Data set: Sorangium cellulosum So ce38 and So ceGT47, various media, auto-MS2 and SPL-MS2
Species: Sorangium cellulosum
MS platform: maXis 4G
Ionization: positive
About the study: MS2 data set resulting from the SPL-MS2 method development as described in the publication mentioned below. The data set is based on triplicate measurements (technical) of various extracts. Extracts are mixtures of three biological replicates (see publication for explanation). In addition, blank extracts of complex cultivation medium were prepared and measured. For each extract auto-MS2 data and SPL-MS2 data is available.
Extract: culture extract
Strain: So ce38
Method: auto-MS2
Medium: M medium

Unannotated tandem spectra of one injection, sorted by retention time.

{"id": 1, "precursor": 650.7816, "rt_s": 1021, "ms2": [[267.2699, 4], [268.2629, 10], [285.2791, 5], [309.2786, 7], [383.2527, 7], [509.4924, 100], [510.4949, 43], [511.4987, 13], [570.5222, 4], [588.5330, 10]]}

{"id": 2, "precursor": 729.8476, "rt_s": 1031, "ms2": [[304.2989, 26], [362.3048, 18], [552.5128, 18], [553.5159, 9], [570.5234, 34], [571.5266, 18], [586.5175, 10], [588.5344, 100], [589.5364, 45], [590.5415, 8]]}

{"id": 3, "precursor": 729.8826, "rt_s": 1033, "ms2": [[304.2991, 37], [305.3023, 9], [344.2948, 9], [362.3054, 24], [552.5134, 24], [570.5223, 58], [571.5269, 26], [586.5186, 13], [588.5336, 100], [589.5366, 41]]}

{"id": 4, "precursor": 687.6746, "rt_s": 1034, "ms2": [[173.0213, 6], [279.2671, 7], [305.2827, 6], [306.2794, 11], [395.2560, 9], [547.5072, 100], [548.5104, 46], [570.5251, 7], [588.5330, 10], [643.5019, 6]]}

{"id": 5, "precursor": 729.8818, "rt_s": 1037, "ms2": [[266.2469, 9], [304.2996, 29], [362.3047, 24], [552.5123, 22], [570.5236, 37], [571.5266, 22], [586.5177, 11], [588.5342, 100], [589.5368, 43], [590.5418, 10]]}

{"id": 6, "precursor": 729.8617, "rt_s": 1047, "ms2": [[292.2640, 8], [304.2995, 33], [362.3054, 23], [552.5116, 20], [553.5131, 10], [570.5240, 51], [571.5250, 22], [588.5338, 100], [589.5376, 44], [590.5435, 14]]}

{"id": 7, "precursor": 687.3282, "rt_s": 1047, "ms2": [[279.2687, 10], [305.2833, 29], [306.2810, 12], [395.2560, 31], [396.2601, 7], [547.5071, 100], [548.5112, 46], [588.5325, 12], [643.5074, 15], [644.5098, 8]]}

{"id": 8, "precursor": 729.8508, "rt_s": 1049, "ms2": [[287.2737, 10], [304.3004, 31], [362.3058, 22], [552.5129, 20], [553.5142, 8], [570.5237, 55], [571.5259, 20], [588.5342, 100], [589.5380, 50], [590.5410, 8]]}

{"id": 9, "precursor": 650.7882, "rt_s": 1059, "ms2": [[268.2633, 11], [299.2606, 2], [383.2547, 2], [426.2951, 2], [509.4923, 100], [510.4961, 41], [511.4987, 9], [512.4975, 3]]}

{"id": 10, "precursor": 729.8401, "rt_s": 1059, "ms2": [[287.2729, 9], [304.3003, 33], [362.3049, 14], [552.5134, 19], [553.5160, 7], [570.5242, 39], [571.5273, 17], [588.5342, 100], [589.5364, 33], [590.5424, 10]]}

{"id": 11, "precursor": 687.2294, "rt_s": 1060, "ms2": [[279.2669, 13], [305.2841, 15], [395.2552, 37], [547.5074, 100], [548.5106, 31], [549.5121, 9], [588.5310, 10], [589.5386, 9], [643.5054, 9], [644.5089, 9]]}

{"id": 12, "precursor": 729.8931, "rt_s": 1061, "ms2": [[287.2731, 10], [304.2991, 27], [362.3041, 23], [552.5121, 21], [570.5226, 40], [571.5281, 18], [572.5325, 7], [588.5339, 100], [589.5375, 41], [590.5467, 9]]}

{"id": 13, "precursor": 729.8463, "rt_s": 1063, "ms2": [[287.2736, 11], [304.2995, 35], [362.3049, 25], [363.3081, 10], [552.5121, 21], [570.5228, 50], [571.5247, 22], [588.5339, 100], [589.5365, 46], [590.5423, 16]]}

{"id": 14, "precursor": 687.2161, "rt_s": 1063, "ms2": [[249.2583, 13], [279.2676, 17], [305.2840, 20], [306.2792, 17], [395.2559, 23], [396.2586, 21], [547.5076, 100], [548.5114, 30], [643.5030, 18], [644.5095, 9]]}

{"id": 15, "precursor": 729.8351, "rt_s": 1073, "ms2": [[266.2473, 8], [304.2997, 40], [362.3053, 27], [552.5129, 18], [553.5182, 8], [570.5231, 45], [571.5266, 17], [588.5344, 100], [589.5364, 40], [590.5452, 12]]}

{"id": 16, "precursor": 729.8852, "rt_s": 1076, "ms2": [[304.2991, 28], [362.3045, 24], [363.3095, 9], [552.5123, 20], [553.5159, 8], [570.5226, 47], [571.5267, 22], [588.5341, 100], [589.5374, 36], [590.5421, 10]]}

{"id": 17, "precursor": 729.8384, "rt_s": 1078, "ms2": [[292.2636, 11], [304.3000, 38], [362.3043, 27], [552.5125, 18], [553.5149, 9], [570.5234, 48], [571.5261, 22], [588.5344, 100], [589.5383, 41], [590.5440, 11]]}

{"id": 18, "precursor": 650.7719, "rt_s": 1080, "ms2": [[211.2437, 2], [268.2625, 10], [283.2623, 3], [299.2595, 2], [383.2545, 3], [426.2944, 2], [509.4923, 100], [510.4951, 30], [511.4988, 8], [512.4987, 2]]}

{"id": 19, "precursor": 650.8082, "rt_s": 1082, "ms2": [[211.2422, 4], [267.2688, 2], [268.2635, 13], [383.2561, 5], [426.3007, 5], [509.4920, 100], [510.4960, 41], [511.4994, 9], [512.5026, 3]]}

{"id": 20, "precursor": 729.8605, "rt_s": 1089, "ms2": [[266.2483, 11], [304.2995, 28], [362.3056, 18], [552.5114, 23], [553.5162, 15], [570.5238, 62], [571.5252, 28], [588.5335, 100], [589.5377, 47], [590.5428, 12]]}

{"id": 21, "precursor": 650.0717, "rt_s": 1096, "ms2": [[269.2839, 11], [279.2689, 7], [285.2774, 6], [297.2791, 6], [383.2562, 7], [509.4914, 100], [510.4944, 31], [511.4976, 9], [605.4904, 12], [606.4963, 6]]}

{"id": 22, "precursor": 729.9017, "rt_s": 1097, "ms2": [[304.2993, 25], [362.3047, 24], [509.4912, 10], [552.5148, 22], [559.5078, 9], [570.5239, 55], [571.5279, 30], [588.5341, 100], [589.5370, 43], [590.5466, 16]]}

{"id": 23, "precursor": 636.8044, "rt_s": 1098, "ms2": [[180.0403, 12], [269.2839, 100], [285.2791, 29], [383.2555, 25], [495.5150, 13], [593.4905, 44], [594.4889, 15], [595.4929, 12], [622.5157, 21], [623.5193, 16]]}

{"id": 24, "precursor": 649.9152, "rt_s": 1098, "ms2": [[269.2834, 22], [279.2711, 12], [285.2798, 7], [365.2457, 5], [383.2543, 9], [509.4919, 100], [510.4941, 43], [511.4988, 6], [605.4897, 17], [606.4918, 7]]}

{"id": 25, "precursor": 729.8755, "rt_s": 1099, "ms2": [[304.2997, 36], [362.3045, 25], [552.5118, 21], [553.5139, 10], [559.5102, 8], [570.5229, 35], [571.5252, 16], [588.5327, 100], [589.5357, 45], [590.5449, 16]]}

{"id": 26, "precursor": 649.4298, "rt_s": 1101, "ms2": [[268.2620, 7], [269.2840, 21], [279.2679, 8], [281.2820, 7], [383.2558, 10], [509.4922, 100], [510.4946, 42], [511.4958, 14], [605.4888, 33], [606.4908, 8]]}

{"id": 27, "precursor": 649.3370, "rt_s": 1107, "ms2": [[268.2630, 9], [269.2829, 26], [279.2683, 13], [383.2545, 8], [395.2586, 9], [509.4922, 100], [510.4948, 33], [605.4861, 41], [606.4951, 13], [622.5146, 8]]}

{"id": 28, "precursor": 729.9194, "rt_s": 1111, "ms2": [[304.2996, 56], [362.3034, 30], [552.5121, 26], [559.5063, 17], [570.5234, 53], [571.5287, 15], [572.5355, 19], [588.5342, 100], [589.5224, 58], [590.5482, 42]]}

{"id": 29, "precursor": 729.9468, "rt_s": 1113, "ms2": [[304.2994, 55], [362.3051, 21], [552.5140, 27], [570.5243, 38], [571.5253, 20], [572.5391, 25], [588.5338, 100], [589.5208, 47], [590.5475, 56], [591.5501, 14]]}

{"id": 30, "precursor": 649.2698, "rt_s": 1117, "ms2": [[173.0208, 9], [268.2643, 10], [269.2831, 27], [383.2558, 17], [395.2538, 7], [509.4923, 100], [510.4963, 30], [511.5013, 11], [605.4888, 38], [606.4918, 19]]}

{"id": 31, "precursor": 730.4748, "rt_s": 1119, "ms2": [[304.2994, 59], [362.3054, 25], [552.5131, 29], [570.5219, 49], [571.5266, 28], [572.5383, 63], [588.5332, 97], [589.5214, 67], [590.5484, 100], [591.5521, 38]]}

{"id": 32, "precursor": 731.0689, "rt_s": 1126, "ms2": [[287.2729, 24], [304.2994, 87], [364.3201, 51], [570.5229, 45], [572.5397, 65], [573.5428, 34], [588.5336, 75], [589.5312, 38], [590.5493, 100], [591.5518, 52]]}

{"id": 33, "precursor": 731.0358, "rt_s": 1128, "ms2": [[304.2997, 50], [364.3204, 32], [552.5103, 13], [570.5236, 26], [572.5389, 32], [573.5397, 25], [588.5334, 46], [589.5284, 28], [590.5497, 100], [591.5527, 30]]}

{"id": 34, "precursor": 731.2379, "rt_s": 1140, "ms2": [[304.2993, 65], [305.3032, 15], [364.3211, 33], [570.5234, 22], [572.5391, 60], [573.5403, 21], [588.5341, 59], [589.5353, 22], [590.5492, 100], [591.5522, 37]]}

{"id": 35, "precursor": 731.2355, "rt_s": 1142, "ms2": [[304.2998, 50], [305.3032, 16], [364.3207, 29], [570.5236, 24], [572.5386, 54], [573.5410, 22], [588.5347, 39], [589.5357, 20], [590.5505, 100], [591.5539, 36]]}

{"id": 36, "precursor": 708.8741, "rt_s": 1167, "ms2": [[495.2649, 44], [496.2673, 13], [551.3279, 71], [552.3307, 24], [607.3900, 81], [608.3921, 39], [609.3933, 10], [636.5323, 14], [663.4516, 100], [664.4559, 30]]}

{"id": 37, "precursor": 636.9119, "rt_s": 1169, "ms2": [[269.2841, 100], [270.2879, 24], [285.2786, 23], [286.2825, 9], [365.2440, 7], [383.2556, 15], [495.5109, 8], [593.4890, 59], [594.4921, 17], [595.4948, 9]]}

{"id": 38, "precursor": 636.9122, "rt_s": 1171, "ms2": [[211.2423, 11], [241.2527, 9], [269.2836, 100], [270.2873, 21], [285.2784, 31], [365.2442, 8], [383.2551, 25], [495.5141, 8], [593.4897, 55], [594.4916, 21]]}

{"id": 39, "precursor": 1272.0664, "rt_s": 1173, "ms2": [[269.2836, 7], [270.2868, 3], [285.2790, 3], [593.4882, 26], [594.4931, 14], [595.4944, 3], [636.5316, 100], [637.5347, 41], [638.5369, 8], [663.4601, 2]]}

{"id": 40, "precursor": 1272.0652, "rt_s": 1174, "ms2": [[269.2842, 5], [285.2779, 3], [593.4893, 27], [594.4914, 11], [595.4919, 3], [622.5171, 2], [636.5316, 100], [637.5348, 42], [638.5376, 11], [639.5419, 2]]}

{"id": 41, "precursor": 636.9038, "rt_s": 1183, "ms2": [[211.2417, 7], [269.2833, 100], [270.2877, 25], [285.2789, 36], [286.2806, 9], [365.2452, 9], [383.2556, 24], [495.5128, 13], [593.4885, 59], [594.4924, 24]]}

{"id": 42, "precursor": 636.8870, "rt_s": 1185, "ms2": [[241.2532, 14], [269.2834, 100], [270.2868, 17], [285.2779, 30], [286.2821, 10], [365.2439, 12], [383.2538, 25], [495.5109, 9], [593.4891, 64], [594.4924, 24]]}

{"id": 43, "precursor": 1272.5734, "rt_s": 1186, "ms2": [[269.2858, 3], [270.2874, 2], [285.2805, 2], [593.4891, 25], [594.4921, 6], [636.5316, 100], [637.5339, 36], [638.5371, 10]]}

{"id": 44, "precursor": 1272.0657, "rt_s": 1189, "ms2": [[269.2845, 5], [285.2793, 3], [383.2545, 2], [531.4770, 3], [593.4899, 26], [594.4911, 13], [595.4957, 5], [636.5321, 100], [637.5352, 43], [638.5366, 10]]}

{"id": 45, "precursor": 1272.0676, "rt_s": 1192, "ms2": [[269.2835, 6], [270.2831, 3], [285.2791, 2], [531.4742, 3], [593.4890, 28], [594.4911, 11], [636.5306, 100], [637.5349, 44], [638.5373, 14], [639.5428, 3]]}

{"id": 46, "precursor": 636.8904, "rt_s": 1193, "ms2": [[211.2411, 8], [269.2835, 100], [270.2872, 19], [285.2790, 29], [365.2422, 10], [383.2539, 26], [495.5127, 10], [496.5151, 6], [593.4890, 81], [594.4916, 26]]}

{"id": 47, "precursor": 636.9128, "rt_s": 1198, "ms2": [[211.2431, 7], [269.2843, 100], [270.2876, 23], [285.2782, 29], [365.2445, 10], [383.2544, 24], [495.5104, 9], [593.4895, 63], [594.4926, 25], [595.4918, 8]]}

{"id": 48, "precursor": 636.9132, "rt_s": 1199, "ms2": [[211.2425, 7], [269.2838, 100], [270.2870, 20], [285.2787, 24], [365.2437, 10], [383.2557, 25], [384.2604, 7], [495.5111, 11], [593.4886, 57], [594.4930, 25]]}

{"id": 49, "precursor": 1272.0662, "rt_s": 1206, "ms2": [[269.2836, 9], [593.4885, 33], [594.4913, 7], [595.4948, 3], [622.5148, 4], [636.5317, 100], [637.5347, 54], [638.5377, 9], [721.5131, 4], [1048.8386, 3]]}

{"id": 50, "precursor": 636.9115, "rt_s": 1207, "ms2": [[180.0423, 8], [211.2420, 12], [269.2836, 100], [270.2874, 16], [285.2787, 23], [365.2457, 11], [383.2543, 19], [495.5128, 8], [593.4894, 70], [594.4917, 23]]}

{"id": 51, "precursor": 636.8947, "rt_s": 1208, "ms2": [[211.2415, 8], [269.2838, 100], [270.2875, 17], [285.2787, 37], [286.2826, 10], [365.2447, 9], [383.2554, 23], [495.5124, 11], [593.4900, 61], [594.4929, 17]]}

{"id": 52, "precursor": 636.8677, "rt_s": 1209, "ms2": [[211.2430, 6], [269.2841, 100], [270.2881, 26], [285.2786, 29], [286.2784, 6], [383.2553, 19], [493.4585, 9], [495.5114, 9], [593.4890, 54], [594.4917, 20]]}

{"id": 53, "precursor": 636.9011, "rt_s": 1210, "ms2": [[241.2521, 9], [269.2838, 100], [270.2873, 28], [285.2790, 47], [286.2811, 8], [365.2453, 9], [383.2563, 17], [593.4899, 55], [594.4908, 24], [595.4943, 7]]}

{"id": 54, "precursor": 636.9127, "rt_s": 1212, "ms2": [[267.2675, 7], [269.2836, 100], [270.2873, 27], [285.2787, 33], [286.2806, 11], [365.2444, 13], [383.2552, 25], [495.5107, 13], [593.4880, 58], [594.4922, 33]]}

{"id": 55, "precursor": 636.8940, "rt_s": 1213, "ms2": [[211.2416, 10], [269.2836, 100], [270.2865, 20], [285.2782, 33], [365.2438, 12], [383.2549, 29], [495.5125, 12], [496.5167, 8], [593.4894, 69], [594.4926, 22]]}

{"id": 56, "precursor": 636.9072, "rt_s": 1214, "ms2": [[211.2415, 6], [269.2837, 100], [270.2866, 12], [285.2785, 25], [286.2839, 8], [383.2549, 26], [495.5139, 7], [593.4902, 49], [594.4921, 30], [595.5008, 7]]}

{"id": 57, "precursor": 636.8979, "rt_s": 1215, "ms2": [[211.2409, 6], [269.2834, 100], [270.2864, 18], [285.2781, 36], [365.2448, 8], [383.2561, 19], [384.2589, 10], [493.4584, 8], [593.4884, 58], [594.4936, 19]]}

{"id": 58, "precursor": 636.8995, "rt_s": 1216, "ms2": [[269.2841, 100], [270.2875, 33], [285.2783, 34], [366.2474, 10], [383.2564, 19], [384.2565, 10], [495.5139, 12], [593.4895, 79], [594.4933, 26], [595.4965, 13]]}

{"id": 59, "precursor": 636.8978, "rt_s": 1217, "ms2": [[211.2416, 9], [269.2839, 100], [270.2874, 32], [285.2787, 32], [286.2820, 9], [365.2458, 9], [383.2558, 21], [495.5097, 16], [593.4899, 88], [594.4930, 41]]}

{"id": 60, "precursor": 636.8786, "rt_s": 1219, "ms2": [[211.2412, 14], [269.2836, 100], [270.2888, 28], [285.2789, 42], [286.2816, 15], [383.2548, 29], [495.5124, 12], [593.4886, 56], [594.4926, 26], [595.4924, 9]]}

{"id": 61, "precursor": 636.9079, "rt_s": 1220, "ms2": [[211.2426, 12], [269.2838, 100], [270.2861, 27], [285.2791, 29], [286.2813, 11], [365.2447, 8], [383.2555, 19], [495.5137, 12], [593.4898, 65], [594.4901, 39]]}

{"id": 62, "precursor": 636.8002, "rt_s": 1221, "ms2": [[180.0420, 8], [269.2837, 100], [270.2872, 16], [285.2786, 19], [365.2440, 11], [383.2554, 23], [384.2592, 8], [495.5128, 11], [593.4890, 61], [594.4930, 20]]}

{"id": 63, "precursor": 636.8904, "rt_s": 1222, "ms2": [[211.2422, 9], [241.2512, 13], [269.2840, 100], [270.2870, 22], [285.2788, 33], [365.2461, 12], [383.2556, 32], [384.2572, 9], [593.4889, 62], [594.4901, 29]]}

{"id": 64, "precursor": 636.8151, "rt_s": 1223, "ms2": [[211.2429, 7], [269.2841, 100], [270.2871, 17], [285.2791, 21], [286.2828, 10], [365.2445, 8], [383.2557, 19], [384.2594, 7], [593.4892, 63], [594.4932, 26]]}

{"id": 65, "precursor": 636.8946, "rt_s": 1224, "ms2": [[211.2414, 6], [269.2838, 100], [270.2858, 19], [285.2793, 37], [365.2439, 16], [383.2552, 26], [495.5137, 14], [593.4893, 52], [594.4916, 23], [595.4952, 7]]}

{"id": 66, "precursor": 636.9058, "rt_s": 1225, "ms2": [[269.2839, 100], [270.2857, 25], [285.2796, 27], [286.2814, 9], [365.2496, 8], [383.2545, 24], [384.2588, 9], [495.5141, 12], [593.4904, 80], [594.4933, 38]]}

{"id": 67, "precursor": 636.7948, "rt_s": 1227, "ms2": [[211.2410, 9], [269.2839, 100], [270.2871, 21], [285.2787, 32], [286.2841, 10], [365.2422, 18], [383.2546, 14], [495.5163, 13], [593.4884, 61], [594.4913, 24]]}

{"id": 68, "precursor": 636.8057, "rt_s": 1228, "ms2": [[241.2537, 11], [269.2845, 100], [270.2873, 27], [285.2784, 31], [286.2832, 8], [365.2457, 15], [383.2556, 24], [384.2558, 7], [593.4907, 52], [594.4926, 27]]}

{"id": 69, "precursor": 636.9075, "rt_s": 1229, "ms2": [[269.2838, 100], [270.2871, 18], [285.2781, 31], [286.2820, 6], [365.2453, 10], [383.2545, 24], [495.5149, 6], [593.4885, 47], [594.4932, 22], [595.5023, 10]]}

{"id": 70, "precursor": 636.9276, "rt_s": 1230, "ms2": [[241.2525, 10], [269.2844, 100], [270.2885, 21], [285.2787, 25], [286.2850, 9], [365.2444, 9], [383.2549, 26], [495.5149, 9], [593.4896, 68], [594.4927, 21]]}
